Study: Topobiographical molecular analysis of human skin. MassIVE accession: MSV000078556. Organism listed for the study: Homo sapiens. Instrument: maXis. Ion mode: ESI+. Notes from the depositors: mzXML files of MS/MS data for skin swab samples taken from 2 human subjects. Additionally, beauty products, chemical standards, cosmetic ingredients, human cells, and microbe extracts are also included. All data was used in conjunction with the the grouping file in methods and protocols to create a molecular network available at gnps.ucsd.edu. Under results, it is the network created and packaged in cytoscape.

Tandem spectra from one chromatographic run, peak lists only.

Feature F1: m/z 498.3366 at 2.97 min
        mass       height
-------------------------
    127.0861          131
    137.0872          116
    155.0826          314
    170.1342          155
    181.1105          113
    231.1752          196
    240.1753          240
    258.1648          113
    268.1690          999
    269.1734          183
    279.1745          129
    282.1632          134
    323.2263          224
    337.2267          118
    339.2417          322
    340.2466          180
    345.2579          121
    367.2412          286
    368.2389          183
    373.1768          118
    379.1518          139
    381.2886          149
    389.2326          139
    398.2501          121
    399.2191          121
    439.0913          129
    447.2219          131
    480.3247          118

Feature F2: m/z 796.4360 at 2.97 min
        mass       height
-------------------------
    183.1527          236
    204.1407          146
    211.1510          137
    212.1574          137
    250.1685          172
    251.0941          146
    292.1342          189
    293.1203          414
    310.1491          154
    314.1480          149
    339.2063          198
    339.9532          160
    374.2087          181
    393.2570          137
    460.1463          181
    518.1977          134
    520.2845          999
    521.2882          376
    522.2817          224
    525.3118          151
    557.3669          134
    568.5457          163
    570.1640          137
    692.6173          184
    760.8288          143
    782.8581          175
    783.2198          178
    796.4418          294

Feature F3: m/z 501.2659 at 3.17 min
        mass       height
-------------------------
    132.1034          149
    204.1475          171
    213.0855          230
    216.0483          135
    217.1416          127
    230.1175          999
    231.1223          225
    233.1297          138
    248.1185          138
    251.1603          130
    256.1364          133
    261.1292          154
    269.1735          125
    318.1511          141
    329.1963          141
    337.2248          125
    355.6753          125
    392.1692          144
    400.7138          138
    410.1937          138
    422.7021          141
    437.2054          125
    447.2303          146
    461.6749          127
    463.6770          130
    468.9208          157
    480.2854          127
    495.0111          160

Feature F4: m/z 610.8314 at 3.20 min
        mass       height
-------------------------
    120.0782          139
    186.1340          139
    199.1352          142
    209.0950          144
    217.1391          391
    229.1205          144
    245.1325          264
    263.1404          858
    274.1544          289
    294.1784          150
    320.1576          158
    357.2073          147
    408.1932          203
    417.2324          169
    439.8334          142
    453.7183          150
    479.7723          178
    482.2631          164
    488.7784          144
    489.2710          214
    498.2466          142
    532.2680          144
    558.7482          164
    603.2562          178
    604.5612          144
    608.3123          230
    609.2867          266
    610.8328          999

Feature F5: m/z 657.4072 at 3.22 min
        mass       height
-------------------------
    169.1335           36
    173.0181           42
    206.1062           38
    223.1183           42
    241.9729           36
    263.1414          184
    264.1466           43
    296.1928           38
    298.2196           37
    299.2226           40
    330.2328           46
    336.2414           38
    360.1986          999
    361.2003          388
    361.2482           39
    362.2018           56
    371.6991           39
    385.7131           39
    395.2724           65
    443.2938           42
    459.2656          163
    460.2841           95
    553.1349           36
    573.7551           47
    614.2922           43
    635.0396           38
    635.3002           37
    657.4022          166

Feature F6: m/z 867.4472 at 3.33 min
        mass       height
-------------------------
    159.0968          114
    187.0849           94
    225.1131          101
    225.1340           88
    230.1127          211
    231.1208          125
    267.1770           86
    270.1297          137
    298.1369          181
    300.0818           86
    316.1530          114
    343.2028          198
    344.2069          123
    375.1658           88
    426.1814          618
    427.1906          277
    481.2841           86
    525.2610          999
    526.2540          120
    527.2615          157
    638.3402          342
    638.4724           97
    639.3427          251
    657.4057          103
    663.2933           97
    769.0412           94
    811.0421           97
    839.8686           90

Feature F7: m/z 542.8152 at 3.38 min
        mass       height
-------------------------
    119.0828           96
    133.0882           77
    151.0067           82
    169.1324          118
    197.1280           86
    197.1515           99
    198.1357           77
    209.1813           85
    210.0970           71
    213.1261          133
    230.1221          124
    263.1413          375
    264.1461          107
    280.1756           71
    298.1798          119
    315.1464           72
    331.1726          124
    340.1292           72
    360.1967          999
    361.2028          160
    363.2158           72
    410.2098          113
    412.2219           75
    420.4846           86
    428.2320           74
    479.3227           78
    497.3103           77
    527.2829          115

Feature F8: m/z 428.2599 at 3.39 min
        mass       height
-------------------------
    153.0912          197
    197.1303          166
    199.1101          392
    200.1143          314
    205.0995          278
    223.1836          163
    224.1443          182
    252.1731          160
    263.1442          999
    264.1473          339
    280.1671          157
    296.1486          154
    296.1966          401
    297.1923          358
    297.6997          296
    298.1748          438
    300.1956          176
    345.7278          170
    346.7265          157
    360.1974          761
    361.1983          231
    362.4323          194
    378.7143          191
    395.2696          407
    397.2512          657
    398.2515          200
    406.2477          157
    428.2576          796

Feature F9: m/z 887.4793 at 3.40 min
        mass       height
-------------------------
    120.0804          140
    127.0841          135
    155.0773          202
    182.1264          156
    183.1516          140
    195.1237          115
    205.1023          118
    210.1662          123
    240.1837          128
    242.0812          115
    261.1278          222
    284.1478          146
    326.2081          125
    332.1221          140
    338.2392          130
    365.2212          181
    384.0470          120
    410.2783          118
    480.2877          153
    505.2766          120
    519.7880          128
    596.1503          133
    612.2335          120
    776.3886          123
    806.6189          130
    842.2796          128
    844.2144          140
    887.4806          999

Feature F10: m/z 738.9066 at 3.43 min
        mass       height
-------------------------
    207.1525          189
    217.1376          302
    226.1545          272
    263.1425          999
    264.1445          329
    288.1446          189
    302.0143          193
    326.1712          329
    351.2148          332
    352.2020          249
    372.2246          183
    392.1849          193
    478.2792          388
    489.2818          246
    567.3323          173
    591.3596          279
    607.3517          212
    610.8299          299
    611.3416          193
    611.8891          179
    638.3316          199
    641.6271          173
    654.8890          173
    675.3953          186
    714.3912          309
    731.8704          186
    736.3872          229
    738.9113          292

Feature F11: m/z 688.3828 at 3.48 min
        mass       height
-------------------------
    116.0707          257
    127.0841          121
    197.1299          227
    230.1361          124
    320.2083          126
    339.1506          121
    340.1476          164
    385.7326          126
    417.2171          169
    437.2076          376
    438.2207          204
    470.2753          124
    470.3182          174
    544.2416          129
    549.7863          119
    550.2975          303
    568.3474          414
    568.8405          139
    574.3244          182
    599.9147          172
    607.3302          222
    616.8382          151
    630.8453          141
    639.3269          131
    683.3907          126
    684.4448          177
    685.2953          121
    688.3834          999

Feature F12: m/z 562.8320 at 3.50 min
        mass       height
-------------------------
    120.0860          119
    171.1512          217
    180.1216          150
    181.0991          150
    198.1329          124
    199.1426          256
    200.1514          124
    217.1354          135
    245.1160          999
    246.1171          277
    250.0930          129
    263.1422          124
    286.1932          145
    298.2191          577
    341.1938          132
    342.1846          194
    363.1786          122
    368.2752          124
    373.1644          127
    377.7396          140
    416.1606          129
    442.2894          127
    454.2819          148
    454.6635          122
    474.7789          150
    496.5784          158
    554.6890          155
    561.2708          140

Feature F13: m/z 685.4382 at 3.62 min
        mass       height
-------------------------
    183.1515          208
    211.1439          533
    230.1572          127
    231.1763          134
    245.1300          807
    310.0477          145
    324.2327          909
    325.2376          232
    340.2062          127
    342.1857          406
    358.2256          140
    383.2718          127
    396.3076          142
    428.2775          150
    441.3125          762
    442.3201          374
    443.3139          134
    452.9772          129
    455.2758          490
    456.2757          366
    466.7827          132
    568.3644          161
    569.3719          163
    570.3634          140
    572.3538          137
    573.3455          137
    588.3840          214
    685.4402          999

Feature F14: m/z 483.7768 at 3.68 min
        mass       height
-------------------------
    169.1360          520
    197.1316          570
    217.1400          149
    263.1414          333
    264.1438          340
    268.2050          146
    292.1370          187
    293.1321          185
    294.1870          328
    295.1874          393
    296.2026          309
    310.1432          431
    311.1519          211
    352.7107          352
    360.1965          999
    361.2011          175
    368.7257          211
    377.7332          410
    378.2389          386
    381.2181          256
    393.2520          192
    394.2475          218
    395.2757          240
    396.2746          185
    409.2161          268
    459.2720          153
    460.2715          196
    480.8042          151

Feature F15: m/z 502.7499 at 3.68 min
        mass       height
-------------------------
    200.1058          169
    224.1116          207
    229.1529          169
    251.1225          177
    280.1590          219
    287.1422          219
    309.1490          261
    327.1570          188
    329.1819          169
    336.1830          215
    340.1072          196
    348.6735          200
    350.1606          181
    360.1982          161
    365.7339          161
    375.1425          165
    405.2220          219
    407.6960          169
    423.2389          211
    430.2180          177
    430.7215          177
    449.2220          165
    460.7138          207
    461.3159          234
    462.2391          169
    473.7524          396
    474.2465          161
    502.7496          999

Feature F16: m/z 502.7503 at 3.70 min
        mass       height
-------------------------
    102.0545           65
    119.0778           57
    229.1566           57
    239.0858           54
    287.1416          145
    292.1285           53
    308.1490           58
    309.1518           56
    309.6626           68
    318.1404           55
    321.1094           55
    322.0938           61
    324.1791           86
    334.1691           75
    344.1648           62
    346.1379           55
    350.1755           63
    350.6781           65
    370.1440           52
    385.1196           66
    394.1646           55
    420.2018          106
    429.7085          104
    430.2304           54
    439.2038           53
    439.9168           57
    443.5451           57
    502.7507          999

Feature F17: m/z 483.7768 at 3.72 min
        mass       height
-------------------------
    169.1325          413
    197.1308          383
    213.0883          441
    247.1714          250
    263.1439          464
    264.1446          331
    292.1331          232
    295.1898          271
    296.2003          579
    297.2071          181
    304.1782          149
    310.1442          443
    338.1880          158
    339.0553          133
    344.2054          152
    360.1938          999
    361.2028          230
    362.2061          227
    377.7347          326
    378.2389          161
    378.7357          214
    395.2714          404
    409.2150          521
    410.2126          278
    459.2645          432
    460.2687          154
    475.7848          131
    480.2950          163

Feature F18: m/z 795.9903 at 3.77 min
        mass       height
-------------------------
    136.0738          103
    200.1086          128
    247.1076          100
    280.1707          118
    308.1578          108
    324.2390          110
    376.2319          130
    415.7550          145
    421.2517          133
    424.2286          118
    432.7878          100
    439.2647          105
    443.2770          138
    454.2522          120
    478.2922          105
    481.8340          100
    496.2730          108
    576.3352          128
    601.3965          120
    620.3109          145
    646.7203          113
    680.4079          128
    681.9859          118
    682.4430          110
    728.4306          108
    736.9558          138
    793.0745          103
    795.9888          999

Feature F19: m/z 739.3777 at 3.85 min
        mass       height
-------------------------
    182.0888          246
    226.1677          208
    245.1116          227
    383.2056          216
    453.8581          193
    481.2710          201
    536.8387          201
    549.2921          238
    558.8092          201
    578.8255          288
    593.3080          185
    600.3083          185
    626.3239          201
    627.3248          189
    630.3121          201
    630.8416          189
    631.8360          235
    671.0400          201
    714.0097          208
    729.3779          310
    731.3751          246
    731.9669          212
    736.3759          999
    736.8795          829
    736.9796          185
    737.3746          568
    737.4764          193
    739.3857          855

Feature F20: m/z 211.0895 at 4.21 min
        mass       height
-------------------------
    113.0382           48
    115.0549          210
    116.0544           64
    129.0445           52
    139.0574           68
    140.0527           79
    141.0561           67
    166.0627           66
    167.0643           52
    168.0663           39
    169.0335           63
    169.0730          181
    170.0823           66
    191.0647           66
    191.1519           76
    192.0699          137
    193.0791          293
    194.0778           64
    195.0515           52
    211.0904          999

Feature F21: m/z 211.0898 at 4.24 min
        mass       height
-------------------------
    115.0536          135
    116.0501           89
    139.0432          122
    166.0524           84
    167.0611          105
    168.0678           84
    169.0773          151
    170.0823          122
    170.1238           51
    185.0664           86
    191.0777          132
    192.0705          232
    193.0803          194
    194.0850          205
    195.0904          105
    211.0902          999

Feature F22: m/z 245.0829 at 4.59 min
        mass       height
-------------------------
    115.0517           74
    121.0281           82
    122.0895           82
    149.0262           37
    150.0307           44
    155.0167           56
    187.0305           49
    190.1057           55
    195.0404           49
    198.2236          179
    199.2374           50
    200.8239           35
    202.0857           42
    208.0408           67
    214.0562           45
    216.0833           55
    227.0060           59
    237.0114           50
    239.0735           42
    243.0507           46
    245.0816          999

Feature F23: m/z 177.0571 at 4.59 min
        mass       height
-------------------------
     93.0336           21
    121.0297          102
    149.0247          999
    150.0286          120
    151.0319           44
    167.0354           38

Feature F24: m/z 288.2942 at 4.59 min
        mass       height
-------------------------
    106.0850          189
    148.1244          136
    177.9686           51
    178.7921           80
    214.0417          117
    219.0492           61
    224.2413          107
    225.2414           80
    227.8848           77
    233.9382          109
    269.1572           59
    270.2481           99
    270.2808           77
    272.7452           83
    288.2943          999

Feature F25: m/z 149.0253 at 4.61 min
        mass       height
-------------------------
     93.9887           94
    102.9950          102
    111.9981           88
    120.9931           70
    121.0295          583
    122.0330          125
    126.9765           80
    128.9406           64
    149.0237          999

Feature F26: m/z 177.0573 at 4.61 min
        mass       height
-------------------------
    121.0299          196
    132.0463           29
    149.0242          999
    150.0285          141
    151.0287           34

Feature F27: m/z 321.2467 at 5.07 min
        mass       height
-------------------------
    125.0275          243
    135.0387          171
    153.9809          166
    159.0667          226
    183.0159          232
    186.0146          171
    215.0381          215
    224.0699          199
    227.9920          248
    230.0020          425
    232.9597          182
    240.0370          243
    242.0873          221
    246.0011          232
    246.0988          287
    248.0130          182
    256.8786          177
    260.0169          999
    278.0364          342
    279.8960          166
    287.9488          155
    289.0974          210
    290.0258          955
    291.0315          177
    308.0359          640
    309.0364          254
    321.2437          475

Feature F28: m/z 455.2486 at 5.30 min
        mass       height
-------------------------
    116.0716           38
    195.0348           39
    210.1229           51
    224.8595           46
    264.0814           43
    274.2154           28
    283.8863           41
    335.0789           35
    336.7448           63
    349.2270           37
    351.3152           44
    351.9716           39
    379.3028           46
    420.9374           47
    451.2391           44
    453.0576           23
    453.1803           39
    453.2904           47
    455.2487          999

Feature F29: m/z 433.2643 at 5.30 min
        mass       height
-------------------------
    103.0756          126
    107.0485          118
    108.0485          184
    120.0586          121
    133.0859          144
    135.0822          594
    136.0784           83
    163.9091          112
    175.0830           95
    231.0995           95
    237.1539          999
    238.1549          132
    242.0812          109
    256.0933          109
    269.1049           98
    272.1280          172
    277.8004           55
    284.0874          115
    302.1180          152
    308.0652           83
    345.1322          152
    360.1570           92
    388.1472          152

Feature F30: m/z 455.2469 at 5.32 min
        mass       height
-------------------------
    157.9224          116
    175.0199          116
    197.0174           84
    207.1267          136
    210.1286           84
    217.8146           62
    239.1657           96
    267.0924          111
    291.7648           54
    291.9483           59
    315.0722          106
    316.9141          126
    333.1086           62
    371.0359          101
    378.0063           62
    378.7026           57
    392.1770           69
    396.3076          104
    396.3353           72
    453.1888           84
    453.3031           81
    453.3708           69
    455.2474          999

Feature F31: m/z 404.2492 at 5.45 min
        mass       height
-------------------------
    105.0702           37
    107.0490          128
    119.0908           37
    121.0544           41
    133.0675           40
    135.0813          353
    135.1057           35
    136.0862           57
    143.0824           31
    161.0981           90
    167.0791           31
    173.0956          117
    185.0989           34
    190.0645           37
    191.1091          999
    192.1135          222
    193.1145           47
    196.0973           32
    198.0825           33
    199.0702           36
    207.0437           42
    209.0547           35
    222.1508           32
    235.1016           53
    237.1513          537
    238.1559          216
    308.1385           32
    379.1273           32

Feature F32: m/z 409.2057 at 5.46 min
        mass       height
-------------------------
    108.0616           22
    110.1222           32
    130.0699           28
    135.0803           30
    192.1141           32
    219.0992           32
    238.1579           30
    277.0616           30
    284.0841           16
    306.2805           26
    331.2129           24
    352.2874           29
    355.7990           21
    367.9890           22
    368.1263           32
    381.1255           22
    403.4304           21
    409.2056          999

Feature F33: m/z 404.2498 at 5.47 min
        mass       height
-------------------------
    107.0475          138
    121.0659          100
    135.0820          505
    161.0961           98
    162.1062           73
    173.0992           81
    181.0704          104
    183.2042           69
    191.1087          999
    192.1096          135
    193.0788           94
    193.1175           79
    193.1562           52
    194.0750           58
    196.0889           79
    197.0481           77
    237.1505          386
    238.1649           90
    252.1183           94
    253.1214           83
    264.9968          108
    265.1231           67
    267.1354          177
    285.0805           61
    293.1121           77
    305.0912           61
    323.1619           96
    380.2368           79

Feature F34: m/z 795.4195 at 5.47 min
        mass       height
-------------------------
    207.1010          100
    293.1457          126
    349.0152           92
    358.8743          140
    408.1820           83
    409.2050          999
    409.7466           60
    409.8996           54
    410.1251           97
    410.2073          601
    410.2482          163
    410.3056          143
    411.0439          117
    411.1891           63
    411.2294          109
    411.3585          103
    411.9355           60
    412.2181          109
    413.0383           74
    419.3475           54
    439.2121           72
    471.7286           74
    503.2087          106
    527.1641          112
    610.1536           57
    673.1074          126
    692.0363           60
    725.9045           72

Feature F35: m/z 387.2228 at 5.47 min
        mass       height
-------------------------
    115.0581           76
    119.0886          119
    121.0631           69
    133.0698          147
    135.0845          303
    145.0686           92
    147.0843          126
    148.0711           83
    148.0881           87
    158.0674          106
    173.1070          135
    177.9978          135
    191.1092          999
    192.1183           83
    193.1175          126
    198.1245          122
    205.0311           92
    237.1525          312
    238.1487           87
    252.1131           73
    279.1445           62
    299.9164           96
    303.8697           71
    324.1780           80
    371.1918           87

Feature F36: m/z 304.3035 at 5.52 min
        mass       height
-------------------------
     91.0544           76
    212.2414          706
    213.2596           60
    214.2483           65
    214.9155           69
    231.0391          102
    259.1820           53
    267.1769           58
    287.2337           79
    304.3048          999

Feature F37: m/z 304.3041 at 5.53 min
        mass       height
-------------------------
     91.0554           52
    105.9364           42
    113.0615           39
    196.9923           37
    212.2396          361
    213.2406           83
    214.2512           44
    221.1529           28
    257.0954           35
    259.1756           43
    261.0906           37
    284.9160           30
    286.8496           26
    304.3048          999

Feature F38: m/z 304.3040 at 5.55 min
        mass       height
-------------------------
     91.0600           54
    134.0904           46
    149.1306           29
    161.0974           41
    191.0859           26
    204.8517           30
    211.2603           18
    212.2124           54
    212.2402          349
    213.2432          104
    223.1182           26
    240.9098           37
    259.9286           28
    304.3032          999

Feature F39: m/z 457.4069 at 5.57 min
        mass       height
-------------------------
    112.0718           39
    121.1025           29
    158.0874           35
    201.9924           34
    216.9466           34
    218.1640           52
    241.0086           36
    282.2834           32
    285.2518           76
    289.1041           24
    289.1616           35
    292.3086           37
    297.1296           37
    301.1611           48
    319.2374           25
    333.8750           23
    334.3076           26
    337.1208           32
    355.1053           42
    356.1255           24
    380.3188          109
    381.3256           56
    398.3317          377
    399.3359          117
    400.3364           39
    455.1852           37
    455.3846           34
    457.4075          999

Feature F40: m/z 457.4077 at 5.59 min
        mass       height
-------------------------
     91.0542            5
    112.0745            8
    116.0704           12
    126.1017            5
    158.0816           15
    217.1585            6
    238.2255            6
    247.2389            7
    248.2469            9
    282.2771           11
    334.3148           16
    336.3338            7
    352.3233            6
    354.3375           12
    380.3226          147
    381.3255           28
    398.3331          229
    399.3347           42
    400.3343            6
    401.3452            5
    413.4242           10
    457.4087          999

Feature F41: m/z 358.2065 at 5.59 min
        mass       height
-------------------------
    102.0485           80
    107.0502          140
    108.0512           82
    117.0701           88
    119.0843           67
    133.0630           85
    135.0819          222
    153.0691           58
    161.0973          157
    162.1062           63
    173.1018           98
    185.0556           73
    189.0268          125
    191.1099          999
    192.1070          133
    192.9268           75
    193.1188           68
    222.1034           75
    267.1295           83
    270.0421           75
    281.1551          190
    282.1632           73
    300.8575           58
    311.1623           80
    319.0349          107
    325.1313           82
    337.3691           60
    349.1230           70

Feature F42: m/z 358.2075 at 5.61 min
        mass       height
-------------------------
     96.0496           53
    107.0490          132
    108.0542           67
    118.0772           54
    133.0639           56
    135.0815          201
    161.0981          152
    165.1336           66
    166.0883           65
    175.0605           75
    179.0874          110
    181.0730           74
    187.0713           57
    190.0289           69
    191.1091          999
    192.1113          172
    193.0208           62
    195.0876           74
    199.8470           60
    200.0664           54
    223.1034           56
    238.9628           60
    248.1091           54
    252.1225           75
    267.0632           57
    281.1523           56
    283.1429           61
    285.0805           60

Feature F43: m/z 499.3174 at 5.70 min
        mass       height
-------------------------
    138.0880          112
    215.9664          115
    239.1073          139
    252.1335          117
    254.1382           93
    255.0807           97
    260.1242           71
    260.2621           85
    266.1097          141
    304.1471           83
    313.2110           76
    318.9568          110
    324.2962          117
    344.1500          127
    370.8712          100
    379.7832          100
    383.1355          110
    394.1566           80
    419.7671           88
    442.1806           88
    446.9149           80
    451.1335           80
    464.1395           78
    477.0784           88
    479.1223          100
    480.9132           66
    489.5085          124
    499.3188          999

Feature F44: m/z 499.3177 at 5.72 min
        mass       height
-------------------------
    237.9401           65
    241.0672          108
    252.1371          629
    253.1436           77
    254.1350          165
    266.1146          455
    266.8845           63
    296.8486          122
    309.2007          102
    310.1492          504
    310.3615           91
    311.2009           71
    324.1028           83
    326.2116          196
    340.2281           80
    341.2291          137
    354.1994          108
    355.2028          157
    358.7877          100
    365.1863          128
    382.2056          105
    392.3227          117
    440.3131          120
    442.1304           88
    454.1589          125
    454.2987          100
    457.7899          111
    499.3145          999

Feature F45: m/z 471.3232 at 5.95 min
        mass       height
-------------------------
     98.9828          117
    138.0880          117
    175.0383           95
    182.1148          117
    198.1133           90
    221.8693           90
    223.9836           77
    243.2337           92
    256.1714           77
    277.9131           95
    282.1454           99
    296.2012          108
    299.2636          999
    300.2650          273
    316.8292          108
    326.3373           92
    351.1343          180
    369.1463           97
    371.8754           99
    391.1812           79
    392.1967           88
    395.0337          108
    405.1620          114
    428.1854           84
    435.2639           95
    437.2635           79
    454.8457          103
    471.3211          238

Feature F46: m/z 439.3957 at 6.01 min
        mass       height
-------------------------
     95.0833           34
     99.0550           38
    193.9558           25
    222.9786           30
    230.0516           30
    236.9594           38
    247.2422           26
    265.1717           28
    265.2555          123
    266.2772           32
    280.0058           30
    312.1664           28
    334.3148           40
    335.3083           31
    336.3262           62
    357.1556           38
    363.2050           38
    363.3074           37
    371.1739           30
    380.3196          581
    381.3326           85
    382.3319           33
    393.1386           26
    396.4026           27
    416.1849           30
    418.1876           29
    419.1927           27
    439.3962          999

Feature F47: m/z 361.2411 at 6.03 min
        mass       height
-------------------------
    124.9630           97
    142.9777          113
    163.0800           70
    188.0791           92
    209.9154           79
    236.0479          110
    239.0735           77
    242.9329           77
    245.1263           99
    249.1157           74
    259.0187           90
    277.1013          113
    299.1729          104
    313.2074           74
    317.1514           99
    342.2451          110
    361.2418          999

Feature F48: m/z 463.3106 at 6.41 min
        mass       height
-------------------------
    216.0307           69
    222.9786           80
    233.0295           41
    254.8171           82
    261.2577           99
    329.2359           90
    333.9440           56
    365.1635           67
    377.1985           88
    380.7877           54
    398.1428           56
    401.1845           97
    402.1252          101
    419.1430           69
    424.1525          151
    459.1313          103
    459.3700           73
    460.1675           62
    460.4235          123
    460.8845           75
    463.3095          999

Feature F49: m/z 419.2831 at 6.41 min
        mass       height
-------------------------
    197.8586          116
    237.2319           99
    259.1396          113
    271.8427           76
    277.1477           85
    291.9041          102
    320.0766          113
    324.0384          102
    334.8423          135
    358.8065           56
    359.1607           87
    365.2965          102
    419.2837          999

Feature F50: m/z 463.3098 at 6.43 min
        mass       height
-------------------------
    180.1482           90
    215.0117           83
    238.2163           79
    293.2479           90
    306.8376           83
    308.0303           58
    313.2708           69
    325.0488           71
    337.1573           67
    373.1306           83
    377.1985           83
    383.1199           67
    389.3071           79
    402.7995           71
    415.9617           90
    418.1957           90
    421.1822           58
    463.3120          999

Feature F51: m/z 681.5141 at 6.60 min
        mass       height
-------------------------
     91.0921           86
    164.1029           99
    165.1151          418
    166.1190           76
    193.1067          187
    194.1187          999
    195.1268          167
    197.0900           54
    210.1136          220
    211.1142           60
    238.1066          148
    239.1203           72
    244.1309           70
    278.2440          109
    306.2470          309
    307.2501          152
    319.1344           52
    338.2245          115
    341.2414           78
    349.1806          187
    352.2516          365
    353.2152           56
    353.2557          103
    371.1739           91
    397.1276           97
    491.0630           70
    637.2767           54
    679.9461           93
